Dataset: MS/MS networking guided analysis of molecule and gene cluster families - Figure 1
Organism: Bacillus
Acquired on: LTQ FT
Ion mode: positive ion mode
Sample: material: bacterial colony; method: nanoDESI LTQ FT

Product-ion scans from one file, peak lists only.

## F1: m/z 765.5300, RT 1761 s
633.8431 → 19, 636.4147 → 15, 649.4648 → 17, 690.2046 → 15, 720.4235 → 35, 721.3909 → 25, 734.3993 → 18, 746.4001 → 62, 747.3790 → 100, 748.3241 → 33

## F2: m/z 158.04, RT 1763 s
99.0582 → 5, 112.0372 → 23, 113.0556 → 60, 114.0398 → 100

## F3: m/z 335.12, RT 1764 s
202.1150 → 14, 206.1335 → 30, 217.2701 → 51, 244.1309 → 57, 245.1349 → 17, 246.0910 → 18, 262.0563 → 12, 290.1444 → 14, 316.0986 → 47, 317.1027 → 100

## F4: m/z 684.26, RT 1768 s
537.2985 → 22, 612.1406 → 30, 639.2872 → 33, 640.3321 → 25, 641.4238 → 24, 665.3051 → 100, 666.3325 → 99, 667.3279 → 52, 668.4128 → 26, 674.8052 → 19

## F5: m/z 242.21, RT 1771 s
181.0061 → 4, 195.1382 → 7, 196.1557 → 8, 197.1679 → 6, 198.1871 → 9, 223.0623 → 20, 224.1417 → 17, 225.1720 → 100, 226.1989 → 13

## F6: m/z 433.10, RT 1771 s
207.0883 → 59, 242.0444 → 27, 246.1114 → 36, 301.1815 → 21, 313.1143 → 23, 365.1430 → 100, 387.0724 → 83, 414.1333 → 62, 415.1752 → 68, 416.1155 → 60

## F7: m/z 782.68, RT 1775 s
653.6284 → 24, 665.3932 → 20, 667.3265 → 22, 737.4415 → 30, 738.4929 → 32, 739.3978 → 20, 752.3618 → 25, 763.2919 → 60, 764.2693 → 100, 765.3210 → 85

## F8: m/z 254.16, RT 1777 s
194.2337 → 76, 195.2004 → 100, 220.1064 → 4, 236.1952 → 6, 237.2050 → 44

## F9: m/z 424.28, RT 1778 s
157.0291 → 40, 237.1689 → 43, 334.2163 → 51, 335.1539 → 51, 365.1932 → 40, 405.2825 → 92, 406.1793 → 100, 407.1422 → 50, 415.0317 → 35, 416.0649 → 36

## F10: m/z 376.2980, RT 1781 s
228.9702 → 12, 230.0201 → 100, 246.2626 → 8, 258.3016 → 7, 285.2430 → 9, 287.2892 → 12, 345.2967 → 8, 357.1528 → 26, 358.1463 → 16, 359.1107 → 19

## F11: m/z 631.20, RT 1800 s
500.1360 → 20, 502.4631 → 21, 515.5683 → 18, 517.1718 → 17, 586.2407 → 37, 587.2437 → 36, 600.2684 → 19, 612.2553 → 100, 613.2672 → 81, 614.1584 → 26

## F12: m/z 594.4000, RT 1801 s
463.3192 → 24, 465.3163 → 20, 478.1646 → 21, 481.3362 → 25, 549.2894 → 39, 575.2053 → 100, 576.3270 → 93, 577.3417 → 24, 584.7311 → 31, 585.6216 → 19

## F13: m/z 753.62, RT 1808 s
606.2573 → 28, 607.3430 → 19, 624.3372 → 24, 637.3832 → 19, 708.3868 → 24, 709.3684 → 34, 734.3878 → 57, 735.3802 → 100, 736.3645 → 65, 737.5461 → 27

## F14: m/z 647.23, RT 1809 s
500.1163 → 29, 515.4249 → 36, 533.3663 → 28, 602.4005 → 38, 603.5505 → 23, 611.2599 → 26, 628.2297 → 100, 629.2709 → 88, 630.3615 → 62, 637.2046 → 29

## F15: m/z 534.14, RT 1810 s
191.0936 → 50, 192.0379 → 33, 387.1909 → 19, 414.2384 → 30, 489.2071 → 29, 515.2429 → 100, 516.2424 → 58, 517.1763 → 40, 524.0309 → 30, 524.9245 → 21

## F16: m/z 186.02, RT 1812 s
140.1599 → 6, 141.1648 → 6, 142.0878 → 25, 167.0773 → 100, 168.1505 → 83, 169.2000 → 10

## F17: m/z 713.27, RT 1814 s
582.3246 → 26, 583.3345 → 28, 597.3546 → 26, 640.3685 → 30, 652.1677 → 26, 669.3690 → 31, 693.3263 → 32, 694.3152 → 100, 695.2378 → 69, 696.1149 → 70

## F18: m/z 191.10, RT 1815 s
63.0513 → 6, 122.9662 → 69, 172.0611 → 20, 173.1153 → 66, 174.0922 → 100, 175.0721 → 26, 181.1669 → 17, 182.0452 → 13

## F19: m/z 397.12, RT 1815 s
207.1348 → 49, 307.2990 → 44, 308.1729 → 33, 352.2546 → 27, 378.1599 → 58, 379.1926 → 94, 380.0686 → 100, 381.1508 → 40, 386.9374 → 28, 388.4578 → 31

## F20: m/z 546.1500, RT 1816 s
383.2148 → 22, 399.1267 → 24, 417.1770 → 20, 472.2462 → 19, 501.2696 → 22, 522.8032 → 25, 527.2463 → 100, 528.2748 → 73, 529.1144 → 26, 536.0470 → 47

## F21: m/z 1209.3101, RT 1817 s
1047.6201 → 40, 1128.7042 → 42, 1159.6859 → 33, 1172.4531 → 32, 1178.5364 → 34, 1187.7043 → 66, 1189.5886 → 53, 1190.6072 → 92, 1191.5940 → 48, 1192.6492 → 100

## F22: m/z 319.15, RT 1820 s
204.2159 → 34, 228.1229 → 51, 229.1805 → 42, 230.1089 → 59, 246.0183 → 28, 259.1876 → 28, 273.2813 → 22, 300.1431 → 100, 301.1815 → 95, 302.2182 → 23

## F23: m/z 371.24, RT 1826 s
118.1562 → 20, 192.1474 → 8, 223.9399 → 9, 241.2057 → 6, 254.2533 → 100, 281.1965 → 5, 297.0901 → 5, 352.1311 → 7, 353.1586 → 27, 362.3574 → 5

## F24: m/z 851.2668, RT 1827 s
509.2383 → 24, 527.3527 → 40, 671.2795 → 37, 689.2770 → 100, 690.3011 → 22, 791.2706 → 59, 792.3378 → 13, 832.3982 → 14, 833.3705 → 28, 834.2919 → 10

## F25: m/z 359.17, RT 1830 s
213.0387 → 17, 246.1996 → 17, 313.3540 → 19, 314.1345 → 25, 315.1621 → 17, 323.3185 → 16, 340.1572 → 63, 341.2259 → 100, 342.1792 → 45, 350.0603 → 15

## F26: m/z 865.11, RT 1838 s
734.5098 → 21, 736.4159 → 19, 749.5549 → 17, 820.4045 → 22, 845.4728 → 41, 846.3502 → 98, 847.3571 → 100, 848.3995 → 36, 854.8439 → 19, 855.7968 → 21

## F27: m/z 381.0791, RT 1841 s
202.1519 → 100, 262.0331 → 13, 264.2228 → 13, 292.2283 → 23, 293.1791 → 9, 362.2434 → 17, 363.2840 → 36, 364.1222 → 16, 371.2749 → 8, 372.9386 → 13

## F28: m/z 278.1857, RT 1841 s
186.1383 → 10, 187.1289 → 28, 188.0682 → 9, 189.2087 → 12, 231.1755 → 12, 232.2257 → 12, 233.1961 → 14, 259.1250 → 77, 260.1648 → 100, 261.2356 → 8

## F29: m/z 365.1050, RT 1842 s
185.1753 → 7, 203.0983 → 100, 204.1741 → 6, 245.0502 → 5, 275.2186 → 5, 276.1900 → 21, 305.1818 → 91, 306.2603 → 12, 347.1345 → 87, 348.2179 → 9
